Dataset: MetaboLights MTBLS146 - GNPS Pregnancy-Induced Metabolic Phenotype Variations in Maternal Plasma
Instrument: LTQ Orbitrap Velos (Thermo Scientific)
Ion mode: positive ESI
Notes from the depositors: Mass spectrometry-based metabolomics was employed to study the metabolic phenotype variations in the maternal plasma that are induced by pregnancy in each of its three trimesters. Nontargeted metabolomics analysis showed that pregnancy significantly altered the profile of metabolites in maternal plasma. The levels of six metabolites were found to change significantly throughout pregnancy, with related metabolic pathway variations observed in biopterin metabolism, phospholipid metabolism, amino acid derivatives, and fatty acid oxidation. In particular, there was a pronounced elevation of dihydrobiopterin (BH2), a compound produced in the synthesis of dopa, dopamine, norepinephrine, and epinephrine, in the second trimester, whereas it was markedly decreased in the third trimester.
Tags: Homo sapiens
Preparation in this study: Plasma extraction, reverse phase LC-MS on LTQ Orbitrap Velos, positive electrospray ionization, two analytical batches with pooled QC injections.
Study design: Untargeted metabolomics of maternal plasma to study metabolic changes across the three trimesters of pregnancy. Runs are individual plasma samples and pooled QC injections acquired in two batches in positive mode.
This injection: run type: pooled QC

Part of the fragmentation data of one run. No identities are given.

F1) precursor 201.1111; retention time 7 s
mz,RelativeIntensity
101.1277,5
111.0779,26
129.0653,88
147.1025,7
153.1287,2
155.0052,3
156.9601,3
165.0791,4
169.0218,17
173.0691,4
183.1012,100

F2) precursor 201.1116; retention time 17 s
mz,RelativeIntensity
101.0755,4
111.0907,31
129.0589,100
147.0527,7
153.1318,2
155.0513,2
156.9933,3
165.0849,2
168.9934,18
173.0450,5
183.0884,98

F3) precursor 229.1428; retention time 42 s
mz,RelativeIntensity
101.1173,4
111.0930,7
129.1012,40
141.1413,5
147.0803,45
183.0940,3
193.1169,14
197.0222,4
211.1384,100

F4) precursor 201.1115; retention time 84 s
mz,RelativeIntensity
101.0971,5
111.0805,28
129.0822,100
147.0331,8
153.1588,3
154.9820,3
156.9705,2
165.1680,2
168.9823,19
173.1105,4
183.0881,94

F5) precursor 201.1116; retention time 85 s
mz,RelativeIntensity
101.1190,3
111.1320,30
129.0935,98
147.1016,7
155.0831,3
157.0704,2
169.0325,15
173.0607,3
183.1269,100

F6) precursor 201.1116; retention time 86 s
mz,RelativeIntensity
101.1176,4
111.1028,30
129.0746,95
147.0892,8
153.1503,2
155.0534,7
156.9914,3
165.1006,2
168.9874,17
171.0543,2
173.0550,4
183.0955,100

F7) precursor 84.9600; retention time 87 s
mz,RelativeIntensity
55.0862,3
57.0495,100
59.0598,8

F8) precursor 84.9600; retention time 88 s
mz,RelativeIntensity
57.0911,100
59.1683,32
67.0693,34
71.1830,5
83.0063,8

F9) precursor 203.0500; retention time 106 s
mz,RelativeIntensity
81.0047,3
83.0265,9
113.1000,2
129.1249,100
143.0234,22
185.1575,4

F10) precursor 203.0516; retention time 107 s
mz,RelativeIntensity
81.0770,13
83.0710,20
112.1421,41
113.1187,16
143.0741,100
157.0987,9
158.9697,10
185.1301,16

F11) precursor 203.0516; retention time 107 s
mz,RelativeIntensity
81.0030,3
83.0734,5
117.1496,2
129.1223,100
143.1070,59
156.9350,3
158.1733,2
185.1414,13

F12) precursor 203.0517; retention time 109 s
mz,RelativeIntensity
129.1437,47
133.9468,3
143.0141,100
185.0839,13

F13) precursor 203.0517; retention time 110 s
mz,RelativeIntensity
80.9389,3
113.0830,4
114.0924,3
143.0558,100
143.8943,4
175.1675,2
185.1234,20

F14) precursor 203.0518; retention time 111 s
mz,RelativeIntensity
82.9946,2
113.1314,12
143.0448,100
185.1427,27

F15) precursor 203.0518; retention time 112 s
mz,RelativeIntensity
88.1239,2
112.1278,8
113.0336,3
133.1117,4
143.0806,100
185.1155,57

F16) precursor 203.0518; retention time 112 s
mz,RelativeIntensity
83.0300,10
113.1263,6
117.0717,3
118.1253,5
143.1120,100
157.9906,12
159.9754,3
166.9650,7
175.1659,22
185.0198,27
186.0665,18

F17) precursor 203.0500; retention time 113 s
mz,RelativeIntensity
88.1187,27
105.1139,10
113.1240,3
129.1124,4
130.1618,3
143.0924,100
144.0163,4
146.1696,10
160.1197,13
175.0927,3
185.0836,39
186.0887,16

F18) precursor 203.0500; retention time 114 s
mz,RelativeIntensity
88.0944,21
105.1293,28
113.0941,7
117.1086,57
121.1452,4
143.0345,100
150.1177,2
158.0749,6
160.0749,33
170.9125,16
185.0574,51
186.0839,23

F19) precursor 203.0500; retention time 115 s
mz,RelativeIntensity
83.0962,9
88.1072,13
113.0985,4
117.0899,6
120.0725,3
121.1156,7
132.1471,4
143.0742,100
159.0773,6
160.0907,35
175.0806,5
185.0229,29
186.1158,39
187.9388,3

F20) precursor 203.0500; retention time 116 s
mz,RelativeIntensity
72.1021,3
83.0568,10
87.9844,48
105.1027,18
113.0884,9
116.0857,8
117.0647,9
129.0187,13
130.1156,4
143.0330,100
145.9135,3
157.1844,3
158.1962,30
160.0553,26
161.0818,4
175.1188,5
185.0137,40
185.9827,45
186.7999,7

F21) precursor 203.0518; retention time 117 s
mz,RelativeIntensity
70.0966,11
104.9823,8
113.0547,6
115.0881,24
116.0770,60
117.0611,6
133.1459,14
140.1743,3
143.0814,41
157.1473,3
158.1013,100
159.1943,3
160.0595,16
171.1008,2
172.1664,60
175.0409,3
185.1261,24
186.0789,15

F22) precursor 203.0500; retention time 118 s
mz,RelativeIntensity
88.0979,32
115.1399,21
116.1183,49
126.1444,3
133.1393,35
143.1671,12
158.1172,58
159.1160,4
160.1141,2
172.1533,100
186.0575,4

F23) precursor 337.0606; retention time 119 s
mz,RelativeIntensity
132.0721,7
138.1366,7
146.1396,4
160.1372,4
175.1114,23
178.0507,4
189.1095,2
203.1333,100
204.0444,69
213.1987,3
217.1030,65
221.1211,12
233.1151,19
235.1351,3
247.1324,89
261.1228,2
275.1432,7
277.1411,2
279.1491,62
291.1223,13
293.1979,11
319.1772,3

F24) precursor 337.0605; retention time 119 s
mz,RelativeIntensity
132.0468,8
138.0828,7
146.0704,5
160.1349,3
175.0896,23
178.0636,3
203.0888,100
204.0203,67
205.0336,2
213.0630,3
217.1049,63
221.1069,11
233.0984,20
235.1172,3
247.1468,91
275.1125,6
277.0782,2
278.1498,2
279.1315,61
291.1005,13
293.1529,10
319.1025,2

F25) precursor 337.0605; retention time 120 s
mz,RelativeIntensity
132.0255,8
138.0958,8
146.0909,5
160.0590,4
175.1049,25
178.0212,3
203.1180,100
204.0469,74
205.0424,3
213.1840,3
217.1081,65
221.0999,11
233.1172,21
235.1706,3
247.1498,85
248.1445,3
261.1651,2
275.1612,9
277.0861,3
279.1443,61
291.1272,14
293.1688,11

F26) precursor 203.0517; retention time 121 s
mz,RelativeIntensity
83.0931,10
90.1117,2
93.1091,2
105.1184,13
113.1274,27
115.1483,46
116.0638,71
117.0445,3
120.1565,3
126.1334,21
139.0478,3
140.1102,3
143.0987,81
146.1391,8
150.0406,2
157.1391,5
159.1418,11
160.0787,16
161.1942,4
175.1560,11
185.1500,100
186.1022,29

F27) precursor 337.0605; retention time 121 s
mz,RelativeIntensity
132.0355,7
138.0399,7
146.0420,4
160.0349,4
175.0549,26
178.0642,4
203.0631,100
203.9999,71
204.9784,4
213.1382,3
217.0658,65
221.0495,11
233.0812,22
235.0844,3
247.1107,92
248.0617,4
275.0847,8
277.1648,4
279.1116,64
291.1148,15
293.1141,12
319.0962,3

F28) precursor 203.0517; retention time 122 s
mz,RelativeIntensity
86.1178,5
97.1140,4
100.1363,25
105.0574,5
113.1253,12
116.1302,43
133.1513,24
143.1207,100
146.0742,4
158.1312,70
160.1102,10
160.8073,6
172.1683,56
175.1657,3
185.1151,76
186.0971,14

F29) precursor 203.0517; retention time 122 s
mz,RelativeIntensity
88.1160,49
104.9994,3
113.1175,6
116.1222,18
117.1143,10
120.0850,2
126.1423,8
130.0367,2
133.1675,21
138.9809,3
143.0235,100
154.9305,2
158.2022,30
159.1572,8
160.1263,23
171.0082,3
172.1609,79
185.1843,50
186.0741,27
187.9475,2

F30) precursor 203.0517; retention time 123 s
mz,RelativeIntensity
83.0208,3
88.0983,55
100.1147,13
105.0879,5
113.0885,14
114.1042,7
115.1331,12
126.1068,8
127.0660,4
133.0980,14
143.0214,100
144.0781,6
159.1873,6
185.0909,64
186.0930,21

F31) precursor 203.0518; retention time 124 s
mz,RelativeIntensity
83.0960,6
88.1106,27
116.1318,26
125.1414,19
126.1025,6
133.1234,7
143.0545,100
150.1244,6
157.1403,2
158.0959,27
158.8437,2
160.0167,10
172.1873,56
185.1155,44
186.1337,31

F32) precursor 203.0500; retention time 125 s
mz,RelativeIntensity
70.0825,7
80.9661,4
88.0955,42
105.0496,20
114.1336,7
115.0508,17
116.1539,36
117.1503,3
133.1240,11
141.0475,2
143.0389,100
146.0442,8
155.9807,3
156.8815,6
158.1050,41
159.0164,6
160.0557,5
161.0860,3
172.1144,47
175.0818,12
185.1017,55
185.9176,27

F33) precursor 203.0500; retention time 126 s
mz,RelativeIntensity
83.0009,3
104.8908,5
116.0522,33
117.0541,6
118.0248,2
125.0510,10
130.1627,10
133.1554,24
142.9855,100
146.0136,3
150.0791,3
156.9439,3
160.1181,29
172.2238,86
173.1782,13
185.2333,72
186.1309,20
188.1811,2

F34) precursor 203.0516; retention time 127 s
mz,RelativeIntensity
83.0318,6
116.1511,55
126.1299,13
130.1118,2
143.1377,100
145.9309,2
159.1719,2
160.0855,10
161.1942,3
165.1950,3
171.0243,2
172.1433,30
175.1475,6
185.1493,50
186.0857,9

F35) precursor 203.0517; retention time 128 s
mz,RelativeIntensity
70.0909,4
83.0894,3
105.0114,3
113.1173,6
115.1075,13
116.1077,70
126.1264,13
130.0134,2
143.0352,100
146.0395,7
159.0906,5
160.0138,9
172.1882,93
172.9294,2
175.2050,5
185.1286,74
186.0741,24

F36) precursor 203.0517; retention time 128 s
mz,RelativeIntensity
81.0940,2
83.0354,7
105.0518,10
117.0236,3
118.0859,2
125.1536,10
132.1586,3
133.0711,5
141.0178,3
143.1473,100
158.1620,52
159.0423,6
160.0909,8
172.1305,64
175.0753,6
185.0669,80
186.1377,24

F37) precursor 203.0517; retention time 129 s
mz,RelativeIntensity
105.0819,4
112.0982,6
115.0987,11
116.1507,42
132.1580,10
133.1007,32
143.0252,100
150.1137,2
159.1872,10
160.0350,19
172.0923,48
174.9902,8
185.1233,55
186.0738,30
188.1021,11

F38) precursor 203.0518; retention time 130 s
mz,RelativeIntensity
88.0686,27
105.1183,9
117.1320,9
126.1503,10
133.1377,28
143.0864,100
146.1611,4
158.1901,25
159.1334,8
160.1062,8
172.1273,51
173.1866,3
185.1613,35
186.1353,23

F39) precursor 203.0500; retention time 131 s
mz,RelativeIntensity
63.0458,3
88.0436,39
100.0675,17
113.0941,5
114.0660,3
115.1299,28
116.1393,44
125.1666,6
126.0579,8
133.1431,33
143.1005,100
157.1117,5
158.1298,52
160.1102,14
162.0728,2
172.0423,68
175.0939,17
185.0112,72
186.0269,4

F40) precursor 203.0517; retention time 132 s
mz,RelativeIntensity
84.0769,5
97.9650,4
129.0982,3
130.1422,10
133.1378,62
143.0960,100
150.1179,2
159.1913,6
160.0429,42
172.1707,81
173.0201,4
175.1605,27
185.1105,72
185.9639,23
188.0802,2

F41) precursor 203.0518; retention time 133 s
mz,RelativeIntensity
100.1382,24
105.0628,10
117.1003,3
126.1407,10
130.1230,4
131.0804,2
133.0923,28
143.1183,98
144.1653,2
146.1689,3
147.1107,3
158.1516,67
160.1143,13
172.2072,100
175.0573,18
185.1241,67
186.0714,38
188.0534,2

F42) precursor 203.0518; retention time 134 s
mz,RelativeIntensity
83.0541,9
88.0915,54
100.1060,11
105.0598,10
113.0186,3
114.0476,7
116.0676,29
117.1215,8
126.0956,7
128.1118,5
131.1344,10
132.1227,8
133.1345,59
139.0909,5
143.0752,88
147.1932,16
150.1942,9
159.0356,8
172.1879,100
175.0702,15
185.0723,68
186.0780,13

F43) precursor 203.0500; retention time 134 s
mz,RelativeIntensity
88.0732,44
100.1325,56
102.0775,5
104.9638,11
113.0984,8
115.1523,22
118.0050,4
121.0266,4
130.1425,9
131.0674,6
132.0974,10
142.9947,66
146.0867,7
157.0295,4
158.1925,63
159.1933,8
160.1512,13
164.9718,5
172.0268,93
175.0592,13
185.1343,100
186.1039,46

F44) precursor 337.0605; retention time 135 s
mz,RelativeIntensity
132.0381,8
138.0567,9
146.0683,4
160.0586,4
175.0519,21
178.0237,4
203.0696,100
204.0103,71
213.1421,2
217.0620,61
221.0649,11
233.0784,20
235.1325,3
247.0775,86
275.1267,6
278.0967,2
279.0924,62
279.8210,3
291.0684,10
293.1005,12
319.0435,2

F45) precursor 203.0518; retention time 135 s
mz,RelativeIntensity
62.9527,3
70.0766,5
71.9696,4
88.0763,37
105.0515,16
116.1546,60
119.1094,4
125.1598,19
129.1381,4
132.0370,4
133.1378,23
143.0080,100
147.1312,12
157.1945,6
158.1704,48
160.0547,11
172.0858,85
185.1012,47
186.0164,20

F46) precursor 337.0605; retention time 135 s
mz,RelativeIntensity
132.0459,8
138.0842,6
146.0258,4
160.0943,3
175.0765,24
178.0432,4
203.0685,100
204.0136,74
213.0762,3
217.0860,65
221.0570,12
233.1058,17
235.1223,3
247.0923,92
275.1244,7
278.2494,3
279.1348,62
291.1335,10
293.1556,11
319.1198,2

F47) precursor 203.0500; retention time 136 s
mz,RelativeIntensity
102.1141,9
126.1571,10
127.0522,2
128.1418,2
143.1038,100
144.1327,6
150.1045,9
157.0811,4
158.1480,54
159.1412,14
160.0471,29
172.1464,70
173.0063,2
175.1331,12
185.1370,63
186.0290,22
188.2317,2

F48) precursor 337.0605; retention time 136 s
mz,RelativeIntensity
132.0438,8
138.0676,8
146.0086,5
160.1176,3
175.0418,23
177.9891,4
190.0381,2
203.0821,100
204.0244,71
213.0611,2
217.0534,66
221.0783,13
233.0644,20
235.0643,2
247.0745,92
261.1370,2
275.1076,7
279.0979,62
291.0597,10
293.1326,10
319.0691,2

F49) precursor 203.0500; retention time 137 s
mz,RelativeIntensity
97.0924,3
105.0281,10
109.1144,5
113.1024,6
114.1021,2
117.0553,5
129.1255,13
131.0943,8
133.1036,37
134.9420,4
140.0755,2
143.0681,100
148.0872,2
150.0024,7
158.2058,55
159.0757,3
160.1103,8
171.1334,8
172.1552,91
175.0824,20
185.0869,78
186.0652,20

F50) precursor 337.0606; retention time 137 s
mz,RelativeIntensity
132.0572,8
138.1156,7
146.0290,5
160.1005,3
175.0421,23
178.0416,4
203.0866,100
204.0210,69
213.0756,3
217.0754,66
221.1104,11
233.0764,20
235.0865,4
247.0961,84
275.1152,6
277.1258,2
278.1247,2
279.1078,62
291.1093,12
293.1259,12
319.1210,2

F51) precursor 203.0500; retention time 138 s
mz,RelativeIntensity
88.0232,59
91.0168,2
105.0854,3
113.0772,3
116.0467,60
117.1015,12
132.0484,3
133.0616,35
143.0083,100
144.0180,2
147.1797,4
150.0359,3
157.0829,8
158.1606,40
160.0008,29
171.9959,61
175.1096,25
185.1208,57
186.0401,15
188.0448,5

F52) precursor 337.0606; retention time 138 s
mz,RelativeIntensity
132.0584,8
138.1039,7
146.0334,4
160.0523,3
175.0920,24
178.0512,4
203.0965,100
204.0204,70
213.0504,3
217.0780,62
221.0863,10
233.1062,19
235.0891,3
247.0937,83
261.0803,2
275.1097,6
278.1396,2
279.1460,60
291.1214,10
293.1431,11
319.1228,2

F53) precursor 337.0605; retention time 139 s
mz,RelativeIntensity
132.0330,8
138.1004,7
146.0382,4
160.1447,3
175.0652,23
178.0163,5
203.0875,100
204.0071,65
213.1406,2
217.0657,64
221.0877,12
233.0676,19
235.0911,4
247.0671,85
275.0940,6
277.0888,2
279.1271,61
291.1322,9
293.1115,11
319.1404,2

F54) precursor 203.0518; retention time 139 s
mz,RelativeIntensity
79.0086,3
88.0717,85
90.9981,3
102.1340,5
113.1140,4
126.0862,4
128.1498,4
129.1476,9
132.0887,3
142.1281,7
143.0629,63
144.1910,3
146.1754,3
157.1272,15
159.8960,76
161.1070,10
167.0517,4
171.1554,4
172.1808,100
175.1255,35
185.1749,85
186.0481,39

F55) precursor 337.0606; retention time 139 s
mz,RelativeIntensity
132.0664,8
138.1172,8
146.0811,4
160.0950,3
175.0951,23
178.0469,4
203.1002,100
204.0661,70
213.1475,3
217.0882,65
221.1113,13
233.1093,18
235.1476,3
247.1468,85
261.1238,3
275.1747,6
278.1464,2
279.1574,60
291.1436,10
293.1648,11
319.1577,3

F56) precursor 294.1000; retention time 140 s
mz,RelativeIntensity
132.1078,19
133.1189,10
160.1106,100
161.1127,75
247.2578,6
248.1940,12

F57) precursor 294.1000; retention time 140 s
mz,RelativeIntensity
132.0865,17
133.1020,7
160.0722,100
161.0547,60
247.1573,6
248.1510,9

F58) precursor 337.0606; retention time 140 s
mz,RelativeIntensity
132.0585,8
138.1132,8
146.0876,4
160.0970,3
175.0851,22
178.0635,4
189.1287,2
203.1229,100
204.0448,70
213.0685,2
217.1088,63
221.1153,11
233.1188,18
235.1371,2
247.1212,87
275.1288,7
277.1765,3
278.1202,2
279.1462,59
291.1284,11
293.1248,11
319.2307,2

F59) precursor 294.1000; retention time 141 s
mz,RelativeIntensity
132.0752,19
133.0871,11
160.0428,100
161.0544,82
247.1215,5
248.1387,9

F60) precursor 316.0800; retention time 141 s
mz,RelativeIntensity
138.1759,32
154.1682,23
156.1472,19
166.1921,4
168.1404,9
183.0809,7
195.1311,17
197.1375,3
199.1135,5
207.1525,9
211.1359,30
212.1367,3
213.1383,9
225.1753,14
239.1566,100
240.0855,4
253.2040,31
255.2648,9
256.2071,32
258.1497,11
271.1844,31
297.2542,3
